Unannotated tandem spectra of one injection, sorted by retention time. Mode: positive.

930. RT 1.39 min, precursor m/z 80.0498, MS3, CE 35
51.024,11
53.039,144
78.034,10
80.050,999

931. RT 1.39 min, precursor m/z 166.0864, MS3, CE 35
88.141,24
89.934,22
107.073,124
120.081,69
120.954,24
122.097,52
148.171,31
151.063,270
166.087,999

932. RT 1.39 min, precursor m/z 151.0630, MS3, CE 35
53.039,37
62.814,24
71.376,23
79.054,45
80.049,88
81.058,29
92.050,64
94.065,43
99.446,25
105.057,52
106.065,476
107.073,157
108.045,216
136.039,248
151.063,999

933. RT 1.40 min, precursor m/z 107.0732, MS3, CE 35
65.039,175
79.054,153
91.674,55
92.050,995
107.073,999

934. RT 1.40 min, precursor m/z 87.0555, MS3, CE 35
51.191,767
52.493,739
57.428,703
57.780,941
58.193,907
59.736,909
60.988,762
61.004,999
62.114,755
66.968,960
69.006,733
81.991,850
84.246,765

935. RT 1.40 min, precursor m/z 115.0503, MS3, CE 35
52.580,713
54.646,724
55.323,711
55.525,739
55.531,810
57.663,999
58.842,686
59.858,935
62.476,732
62.484,826
64.792,733
72.890,642
74.971,685
77.772,790
80.902,701
87.156,799
87.910,766
91.330,780
95.524,758
106.602,809

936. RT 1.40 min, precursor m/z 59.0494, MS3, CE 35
52.002,999

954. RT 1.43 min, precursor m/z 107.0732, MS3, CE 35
65.039,147
66.047,37
79.054,69
92.050,999
107.073,926

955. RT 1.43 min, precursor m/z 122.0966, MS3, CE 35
94.065,15
107.073,706
122.097,999

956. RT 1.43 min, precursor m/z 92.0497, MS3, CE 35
65.039,999
69.559,24
79.054,38
89.822,27
92.049,393

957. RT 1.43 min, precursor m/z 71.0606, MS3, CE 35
55.030,434
56.037,385
71.061,999

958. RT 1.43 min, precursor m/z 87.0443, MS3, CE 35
86.061,668
87.044,999

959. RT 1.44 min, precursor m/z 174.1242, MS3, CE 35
76.215,717
76.290,692
148.183,999

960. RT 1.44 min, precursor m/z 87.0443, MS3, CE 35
54.121,999
71.376,996

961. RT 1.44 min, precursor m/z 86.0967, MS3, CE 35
51.635,648
51.687,770
52.228,718
53.426,739
56.817,672
57.058,705
58.009,829
58.370,706
59.603,672
60.929,784
61.130,720
61.404,679
62.026,840
65.613,999
66.571,684
66.795,634
68.031,654
76.987,817
79.660,660
79.772,705
79.876,689
80.704,699

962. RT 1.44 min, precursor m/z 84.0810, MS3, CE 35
56.050,523
84.081,999

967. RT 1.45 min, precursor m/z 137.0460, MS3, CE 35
55.029,50
67.030,13
82.040,68
92.024,26
94.040,164
110.035,344
119.035,317
120.020,18
130.219,10
130.349,12
137.046,999

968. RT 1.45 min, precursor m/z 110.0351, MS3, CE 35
55.029,999
67.029,24
82.040,300
83.024,26
110.035,505

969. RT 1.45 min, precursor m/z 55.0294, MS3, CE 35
55.030,999

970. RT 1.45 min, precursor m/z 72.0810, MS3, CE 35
55.054,72
56.050,126
57.058,155
70.065,184
72.081,999

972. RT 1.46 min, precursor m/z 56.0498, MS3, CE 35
56.050,999

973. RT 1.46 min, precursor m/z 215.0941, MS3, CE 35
71.430,28
95.750,31
144.080,45
148.182,62
154.065,113
168.081,34
172.076,358
178.268,85
182.060,82
200.071,999
215.094,845

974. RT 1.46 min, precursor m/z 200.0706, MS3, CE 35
62.734,171
104.691,171
117.057,273
117.900,191
130.064,188
144.081,443
148.178,313
154.066,711
168.244,178
172.075,999
178.291,492
200.072,474

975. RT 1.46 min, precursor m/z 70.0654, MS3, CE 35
55.421,192
70.065,999

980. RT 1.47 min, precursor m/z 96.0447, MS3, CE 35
59.002,14
68.050,134
78.034,26
96.045,999

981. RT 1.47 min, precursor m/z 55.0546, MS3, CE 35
50.007,959
51.985,907
53.039,999

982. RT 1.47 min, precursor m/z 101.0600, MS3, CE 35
55.054,999
59.050,227
77.397,190
92.160,162

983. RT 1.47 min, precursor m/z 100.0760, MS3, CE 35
52.606,40
55.055,95
56.050,568
60.737,40
82.065,79
100.076,999

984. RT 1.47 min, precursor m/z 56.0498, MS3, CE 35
51.032,142
56.050,999

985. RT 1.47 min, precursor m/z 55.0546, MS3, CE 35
51.546,999

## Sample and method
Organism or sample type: Homo sapiens
Acquired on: Thermo Fusion Tribrid Orbitrap
Extract: 80% methanol with 0.1% formic acid
Material: feces
Sample: treatment: defined diet; chromatography: Reversed phase; BEH C18 column (2.1 × 100 mm, 1.7 µm particle size; )
Study: Global profiling for human feces
